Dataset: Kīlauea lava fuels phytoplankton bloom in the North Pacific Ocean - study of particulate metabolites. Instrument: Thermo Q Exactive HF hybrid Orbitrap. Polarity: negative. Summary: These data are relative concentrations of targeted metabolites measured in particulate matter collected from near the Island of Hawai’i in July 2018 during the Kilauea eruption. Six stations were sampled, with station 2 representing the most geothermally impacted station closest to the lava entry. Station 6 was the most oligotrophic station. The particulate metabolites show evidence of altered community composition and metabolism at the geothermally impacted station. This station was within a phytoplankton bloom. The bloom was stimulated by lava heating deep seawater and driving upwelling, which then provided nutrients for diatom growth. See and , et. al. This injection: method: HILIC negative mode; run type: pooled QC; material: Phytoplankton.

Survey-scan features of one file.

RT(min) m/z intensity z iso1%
17.38 132.9834 4.5e5 - -
17.42 61.0011 4.4e5 - -
17.45 106.0400 4.4e5 - -
17.47 61.0170 4.5e5 - -
17.47 61.1147 4.1e5 - -
17.57 60.9830 6.6e5 - -
17.60 61.0011 4.7e5 - -
17.61 106.0400 9.5e5 - -
17.71 114.9353 4.2e5 - -
17.79 106.0400 5.1e5 - -
17.79 115.0754 3.4e5 - -
17.80 60.9829 6.0e5 - -
17.88 60.8695 3.6e5 - -
17.90 61.0010 5.6e5 - -
17.91 60.9831 5.5e5 - -
17.98 61.0170 5.0e5 - -
17.98 60.8695 4.2e5 - -
18.07 106.0400 5.4e5 - -
18.15 60.8695 3.9e5 - -
18.17 60.9828 6.5e5 - -
18.18 60.0080 1.1e6 - -
18.28 94.9795 1.3e6 - -
18.29 61.0170 4.1e5 - -
18.34 60.9831 5.8e5 - -
18.39 60.9673 3.2e5 - -
18.48 61.1146 3.4e5 - -
18.52 206.9523 4.6e5 - -
18.53 222.9299 4.2e5 - -
18.56 106.0400 1.2e6 - -
18.56 107.0353 5.6e5 - -
18.56 109.0397 3.3e5 - -
18.58 60.8695 3.7e5 - -
18.60 60.9830 5.9e5 - -
18.60 61.1146 3.8e5 - -
18.61 137.9397 3.5e5 - -
18.66 83.0240 4.1e5 - -
18.66 109.0397 3.5e5 - -
18.72 61.1146 3.5e5 - -
18.80 60.9832 6.3e5 - -
18.85 238.8919 1.2e6 - -
18.85 123.9011 5.2e5 - -
18.87 106.0400 5.7e5 - -
18.87 61.1145 3.6e5 - -
18.93 60.9828 5.6e5 - -
18.93 61.1147 4.0e5 - -
18.96 60.8695 3.9e5 - -
18.99 106.0400 8.3e5 - -
19.02 114.9353 4.2e5 - -
19.07 148.9611 7.9e5 - -
19.10 61.1146 3.7e5 - -
19.12 94.9795 1.2e6 - -
19.12 60.9673 3.3e5 - -
19.15 60.9664 3.2e5 - -
19.18 94.9795 1.1e6 - -
19.29 83.0239 3.7e5 - -
19.31 109.0397 3.2e5 - -
19.32 106.0400 1.0e6 - -
19.32 107.0353 4.3e5 - -
19.34 60.9831 6.3e5 - -
19.35 61.1147 3.8e5 - -
19.37 60.8695 3.8e5 - -
19.42 60.0080 1.1e6 - -
19.45 114.9352 4.3e5 - -
19.54 60.9831 5.8e5 - -
19.57 61.0170 6.3e5 - -
19.62 61.0012 4.3e5 - -
19.64 61.1146 4.6e5 - -
19.65 137.9397 4.0e5 - -
19.67 60.9831 6.3e5 - -
19.70 61.1146 3.7e5 - -
19.75 106.0400 2.1e6 1 6
19.75 107.0353 1.1e6 - -
19.75 109.0398 8.1e5 - -
19.75 83.0240 6.8e5 - -
19.75 91.0291 4.4e5 - -
19.75 65.0133 4.1e5 - -
19.75 132.0558 3.5e5 - -
19.75 68.0130 3.4e5 - -
19.76 145.0512 3.6e5 - -
19.78 60.9827 5.2e5 - -
19.89 74.9927 1.7e6 - -
19.92 116.9276 1.0e6 - -
19.94 60.9830 5.7e5 - -
19.97 61.1146 4.1e5 - -
19.98 60.8695 3.5e5 - -
20.06 61.0169 4.7e5 - -
20.08 132.9834 4.0e5 - -
20.08 114.9352 3.4e5 - -
20.09 60.9832 6.2e5 - -
20.09 137.9397 3.3e5 - -
20.14 116.9275 9.3e5 - -
20.14 61.1146 5.2e5 - -
20.14 60.8694 4.3e5 - -
20.19 106.0400 8.9e5 - -
20.19 107.0353 4.0e5 - -
20.19 109.0397 3.4e5 - -
20.24 94.9795 1.1e6 - -
20.25 60.9832 6.2e5 - -
20.32 114.9352 3.6e5 - -
20.43 106.0401 1.2e6 - -
20.43 107.0353 5.6e5 - -
20.43 83.0239 4.9e5 - -
20.46 114.9352 3.8e5 - -
20.46 61.1147 3.5e5 - -
20.46 60.8695 3.3e5 - -
20.55 60.9831 6.4e5 - -
20.57 61.1147 4.0e5 - -
20.57 60.8695 3.7e5 - -
20.57 114.9352 3.5e5 - -
20.62 61.0012 5.6e5 - -
20.63 94.9795 1.0e6 - -
20.65 106.0400 1.4e6 - -
20.65 109.0397 6.2e5 - -
20.65 107.0353 5.8e5 - -
20.65 83.0240 4.8e5 - -
20.65 132.0559 3.2e5 - -
20.68 90.9703 3.4e6 - -
20.71 61.0006 6.9e5 - -
20.73 60.9829 5.5e5 - -
20.76 61.1147 3.3e5 - -
20.82 114.9352 4.0e5 - -
20.84 75.9934 3.4e5 - -
20.88 132.9834 4.1e5 - -
20.98 107.0352 5.5e5 - -
20.99 60.9830 6.2e5 - -
21.01 61.0169 5.4e5 - -
21.04 114.9352 3.9e5 - -
21.06 106.0400 1.2e6 - -
21.06 61.1146 4.1e5 - -
21.06 60.8695 4.1e5 - -
21.12 114.9352 3.3e5 - -
21.15 61.1147 4.2e5 - -
21.15 60.8695 3.9e5 - -
21.18 94.9795 1.0e6 - -
21.23 60.9832 6.0e5 - -
21.26 106.0400 1.1e6 - -
21.26 107.0353 4.6e5 - -
21.26 109.0397 4.1e5 - -
21.28 61.0170 5.2e5 - -
21.28 114.9352 4.1e5 - -
21.36 60.9831 5.8e5 - -
21.37 116.9275 9.1e5 - -
21.37 60.8694 3.7e5 - -
21.39 102.9876 3.3e5 - -
21.40 61.0010 6.5e5 - -
21.53 106.0400 1.1e7 - -
21.53 145.0512 1.4e6 - -
21.53 132.0558 1.1e6 - -
21.53 114.9353 6.2e5 - -
21.53 147.0668 4.7e5 - -
21.53 159.0669 4.1e5 - -
